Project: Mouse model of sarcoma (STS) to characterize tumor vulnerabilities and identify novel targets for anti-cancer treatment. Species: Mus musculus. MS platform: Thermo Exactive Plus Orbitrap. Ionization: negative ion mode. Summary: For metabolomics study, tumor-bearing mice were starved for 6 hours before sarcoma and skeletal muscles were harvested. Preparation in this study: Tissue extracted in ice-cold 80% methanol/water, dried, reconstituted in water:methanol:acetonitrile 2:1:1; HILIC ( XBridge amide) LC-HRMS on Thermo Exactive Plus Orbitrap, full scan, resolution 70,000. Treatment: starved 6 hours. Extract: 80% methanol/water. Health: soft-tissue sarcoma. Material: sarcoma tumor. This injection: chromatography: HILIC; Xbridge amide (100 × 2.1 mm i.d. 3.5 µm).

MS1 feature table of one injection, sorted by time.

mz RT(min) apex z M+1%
465.304 1.55 2.9e4 - -
180.879 1.55 2.4e4 - -
673.361 1.55 1.9e4 - -
307.159 1.55 1.0e4 - -
293.122 1.55 8.9e3 - -
112.052 1.57 2.2e5 - -
390.269 1.57 1.4e5 1 28
362.237 1.57 1.1e5 - -
249.153 1.57 9.8e4 1 13
162.903 1.57 5.7e4 - -
164.900 1.57 4.3e4 - -
148.906 1.57 4.1e4 - -
112.988 1.57 2.3e4 - -
431.139 1.57 2.3e4 - -
866.510 1.57 1.7e4 - -
248.973 1.57 1.5e4 - -
183.103 1.57 1.5e4 - -
112.986 1.59 1.2e5 - -
120.901 1.59 1.1e5 - -
277.145 1.59 9.0e4 1 19
162.894 1.59 4.4e4 - -
817.505 1.59 2.6e4 - -
217.018 1.59 2.1e4 - -
196.011 1.59 2.0e4 - -
321.211 1.59 1.8e4 - -
164.891 1.59 1.5e4 - -
116.080 1.59 1.2e4 - -
88.004 1.59 1.0e4 - -
369.127 1.59 9.9e3 - -
96.977 1.59 9.3e3 - -
251.129 1.59 9.2e3 - -
313.238 1.59 7.5e3 - -
155.108 1.59 7.5e3 - -
218.006 1.59 6.8e3 - -
207.012 1.62 2.6e5 1 10
447.134 1.62 9.3e4 1 16
461.249 1.62 8.3e4 2 60
769.507 1.62 6.9e4 1 50
185.028 1.62 5.7e4 - -
160.897 1.62 4.2e4 - -
819.520 1.62 2.7e4 - -
203.002 1.62 1.8e4 - -
272.231 1.62 1.8e4 - -
123.020 1.62 1.5e4 - -
99.056 1.62 1.4e4 - -
155.010 1.62 1.3e4 - -
92.928 1.62 1.2e4 - -
383.143 1.62 1.2e4 - -
96.009 1.62 1.1e4 - -
109.004 1.62 1.1e4 - -
165.019 1.62 1.1e4 - -
125.024 1.62 9.6e3 - -
169.087 1.62 8.8e3 - -
148.907 1.64 1.3e5 - -
137.024 1.64 7.7e4 - -
334.076 1.64 6.3e4 - -
449.151 1.64 3.7e4 - -
157.087 1.64 2.7e4 - -
196.025 1.64 2.2e4 - -
119.976 1.64 2.1e4 - -
133.992 1.64 2.1e4 - -
144.111 1.64 1.4e4 - -
95.980 1.64 1.2e4 - -
127.076 1.64 8.7e3 - -
130.992 1.64 7.0e3 - -
254.982 1.67 2.0e5 - -
343.228 1.67 1.6e5 - -
239.129 1.67 1.2e5 - -
199.007 1.67 9.5e4 - -
171.012 1.67 8.0e4 - -
149.945 1.67 3.7e4 - -
250.145 1.67 2.0e4 - -
116.934 1.69 3.0e5 - -
275.202 1.69 2.8e5 - -
249.186 1.69 1.7e5 - -
361.237 1.69 1.5e5 - -
195.139 1.69 1.3e5 - -
771.521 1.69 1.3e5 1 67
239.202 1.69 1.1e5 - -
335.221 1.69 7.3e4 - -
147.946 1.69 7.0e4 - -
265.217 1.69 6.7e4 - -
124.991 1.69 6.4e4 - -
291.196 1.69 5.5e4 - -
103.957 1.69 4.2e4 - -
211.170 1.69 4.1e4 - -
143.071 1.69 3.6e4 - -
269.212 1.71 2.9e5 1 18
337.236 1.71 2.6e5 1 12
535.472 1.71 2.1e5 1 48
561.489 1.71 1.7e5 - -
375.221 1.71 1.4e5 - -
180.034 1.71 1.4e5 - -
559.473 1.71 1.3e5 - -
213.186 1.71 1.3e5 - -
363.252 1.71 1.2e5 - -
555.273 1.71 1.2e5 - -
221.155 1.71 1.1e5 - -
153.982 1.71 8.8e4 - -
355.264 1.71 8.7e4 - -
236.106 1.71 8.6e4 - -
237.149 1.71 8.5e4 - -
416.022 1.71 8.1e4 - -
129.055 1.71 6.7e4 - -
533.456 1.71 6.5e4 - -
321.243 1.71 6.5e4 - -
247.171 1.71 6.0e4 - -
125.900 1.71 6.0e4 - -
244.137 1.71 4.5e4 - -
70.060 1.71 1.9e4 - -
654.487 1.73 1.8e5 1 37
215.165 1.73 1.1e5 - -
209.118 1.73 1.0e5 - -
83.050 1.73 6.4e4 - -
167.108 1.73 5.9e4 - -
420.250 1.73 3.2e4 - -
185.061 1.73 3.2e4 - -
235.170 1.73 2.6e4 - -
71.059 1.73 1.4e4 - -
537.488 1.75 3.0e5 1 42
271.227 1.75 2.7e5 - -
511.473 1.75 2.6e5 1 32
351.221 1.75 2.3e5 - -
253.160 1.75 2.3e5 1 14
745.504 1.75 2.1e5 1 50
411.161 1.75 2.0e5 1 33
656.501 1.75 2.0e5 1 58
213.150 1.75 2.0e5 - -
286.091 1.75 1.6e5 - -
256.222 1.75 1.6e5 - -
185.155 1.75 1.6e5 - -
161.914 1.75 1.3e5 - -
377.236 1.75 1.3e5 - -
183.139 1.75 1.1e5 - -
563.505 1.75 1.1e5 1 31
279.198 1.75 9.6e4 - -
256.910 1.75 9.5e4 - -
149.097 1.75 7.6e4 - -
221.082 1.75 7.3e4 - -
357.281 1.75 7.2e4 - -
317.212 1.75 6.9e4 - -
115.004 1.75 6.4e4 - -
71.012 1.75 6.4e4 - -
210.107 1.75 3.8e4 - -
189.129 1.75 3.7e4 - -
265.181 1.75 2.7e4 - -
110.976 1.77 2.9e5 - -
641.408 1.77 2.7e5 - -
233.154 1.77 2.4e5 - -
306.114 1.77 2.4e5 - -
404.187 1.77 2.3e5 - -
166.979 1.77 2.3e5 - -
70.313 1.77 2.2e5 - -
134.007 1.77 1.6e5 - -
209.949 1.77 1.5e5 - -
667.423 1.77 1.4e5 1 43
168.978 1.77 1.1e5 - -
223.029 1.77 1.1e5 - -
211.076 1.77 1.1e5 - -
314.122 1.77 1.1e5 - -
309.207 1.77 1.0e5 - -
213.092 1.77 9.6e4 - -
483.273 1.77 9.4e4 - -
173.118 1.77 7.7e4 - -
149.024 1.77 6.3e4 - -
239.159 1.77 6.3e4 - -
333.113 1.77 5.4e4 - -
510.228 1.77 5.3e4 - -
70.564 1.77 2.3e4 - -
239.060 1.79 2.0e5 - -
200.108 1.79 1.6e5 - -
293.190 1.79 1.3e5 - -
313.238 1.79 1.0e5 - -
315.254 1.79 7.5e4 - -
315.233 1.79 7.5e4 - -
117.046 1.79 5.9e4 - -
431.171 1.79 5.7e4 - -
155.108 1.79 5.6e4 - -
71.013 1.79 5.4e4 - -
304.228 1.79 2.8e4 - -
283.203 1.81 2.0e5 - -
213.056 1.81 1.9e5 1 18
101.061 1.81 1.9e5 - -
354.265 1.81 1.1e5 - -
451.229 1.81 1.1e5 - -
265.109 1.81 8.3e4 - -
118.030 1.81 8.1e4 - -
95.952 1.81 7.3e4 - -
477.245 1.81 6.9e4 - -
243.196 1.81 6.1e4 - -
192.103 1.81 4.3e4 - -
191.108 1.81 4.0e4 - -
233.191 1.83 2.8e5 - -
164.978 1.83 2.5e5 - -
187.134 1.83 2.4e5 - -
122.976 1.83 2.4e5 - -
295.264 1.83 1.9e5 1 21
461.291 1.83 1.8e5 1 22
165.041 1.83 1.7e5 - -
194.989 1.83 1.6e5 - -
